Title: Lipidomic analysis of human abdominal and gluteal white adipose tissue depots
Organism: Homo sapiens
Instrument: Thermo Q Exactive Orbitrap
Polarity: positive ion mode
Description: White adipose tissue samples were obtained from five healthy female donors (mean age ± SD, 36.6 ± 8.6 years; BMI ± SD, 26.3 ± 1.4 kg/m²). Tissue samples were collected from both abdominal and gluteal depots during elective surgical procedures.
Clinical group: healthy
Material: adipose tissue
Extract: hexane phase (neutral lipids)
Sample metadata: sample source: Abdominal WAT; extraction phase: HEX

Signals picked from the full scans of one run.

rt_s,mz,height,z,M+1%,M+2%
1621,978.945,4.1e5,1,69,-
1621,922.919,3.2e5,1,74,-
1621,927.874,2.0e5,-,-,-
1621,983.900,1.6e5,1,62,-
1621,854.809,1.1e5,-,-,-
1621,257.100,1.1e5,-,-,-
1621,282.280,1.0e5,-,-,-
1621,926.818,8.9e4,-,-,-
1623,267.196,6.6e5,-,-,-
1623,624.238,4.1e5,-,-,-
1623,370.129,2.1e5,-,-,-
1623,259.191,1.7e5,-,-,-
1623,404.302,1.2e5,-,-,-
1623,263.082,1.1e5,-,-,-
1623,860.773,1.0e5,-,-,-
1626,1059.008,5.3e5,1,69,-
1626,856.746,3.5e5,-,-,-
1626,273.185,2.7e5,-,-,-
1626,275.201,9.5e4,-,-,-
1626,261.222,8.6e4,-,-,-
1629,663.455,7.3e5,-,-,-
1629,610.186,3.5e5,-,-,-
1629,372.320,2.7e5,-,-,-
1629,1064.966,1.4e5,-,-,-
1629,537.537,1.3e5,-,-,-
1629,279.181,9.9e4,-,-,-
1629,740.678,8.4e4,-,-,-
1629,767.697,7.9e4,-,-,-
1629,283.840,7.2e4,-,-,-
1632,327.079,1.6e6,-,-,-
1632,419.317,7.5e5,1,29,-
1632,251.201,3.6e5,-,-,-
1632,1153.123,2.0e5,1,93,-
1632,265.217,1.7e5,-,-,-
1632,870.758,1.1e5,-,-,-
1632,550.219,1.0e5,-,-,-
1632,846.487,8.4e4,-,-,-
1634,252.998,2.2e5,-,-,-
1634,839.837,1.3e5,-,-,-
1634,628.500,1.2e5,-,-,-
1634,450.359,9.8e4,-,-,-
1634,256.821,9.1e4,-,-,-
1634,778.657,8.3e4,-,-,-
1637,446.276,1.4e6,-,-,-
1637,371.316,1.1e6,-,-,-
1637,992.960,1.0e6,1,64,23
1637,1032.992,5.9e5,1,64,28
1637,827.711,3.4e5,-,-,-
1637,1037.947,2.0e5,-,-,-
1637,433.332,1.8e5,-,-,-
1637,256.264,1.8e5,-,-,-
1637,1180.143,1.2e5,-,-,-
1637,475.311,1.0e5,-,-,-
1637,896.882,9.0e4,-,-,-
1640,548.505,7.9e5,-,-,-
1640,997.916,3.8e5,1,63,-
1640,1127.107,2.1e5,1,101,-
1640,376.270,1.8e5,-,-,-
1640,647.385,1.4e5,-,-,-
1640,287.222,1.2e5,-,-,-
1640,289.179,7.5e4,-,-,-
1640,566.572,7.2e4,-,-,-
1643,327.009,1.6e6,-,-,-
1643,369.126,9.0e5,-,-,-
1643,1073.023,8.5e5,1,78,30
1643,331.003,5.3e5,-,-,-
1643,1077.979,3.2e5,1,77,-
1643,1099.037,1.2e5,1,73,-
1643,1175.104,1.1e5,-,-,-
1643,336.239,8.6e4,-,-,-
1645,267.159,9.2e4,-,-,-
1645,425.135,8.1e4,-,-,-
1645,266.850,8.0e4,-,-,-
1645,252.204,7.5e4,-,-,-
1648,425.366,1.3e5,-,-,-
1648,337.217,9.3e4,-,-,-
1651,418.244,1.4e6,-,-,-
1651,251.047,7.6e5,-,-,-
1651,274.882,1.1e5,-,-,-
1651,459.303,1.1e5,-,-,-
1651,1006.976,9.7e4,-,-,-
1651,541.452,7.8e4,-,-,-
1654,1047.008,9.6e5,1,78,30
1654,1051.963,3.9e5,1,72,-
1654,637.307,2.1e5,-,-,-
1656,288.254,1.3e5,-,-,-
1656,337.274,9.6e4,-,-,-
1656,340.294,9.1e4,-,-,-
1656,300.218,9.1e4,-,-,-
1659,1087.039,1.7e5,-,-,-
1659,332.841,8.9e4,-,-,-
1662,277.129,2.3e5,-,-,-
1662,283.840,8.9e4,-,-,-
1664,279.160,1.7e6,-,-,-
1664,313.144,1.5e6,-,-,-
1664,251.186,9.7e5,-,-,-
1664,614.484,2.7e5,-,-,-
1664,330.009,1.8e5,-,-,-
1664,356.289,8.3e4,-,-,-
1667,1061.023,1.9e5,-,-,-
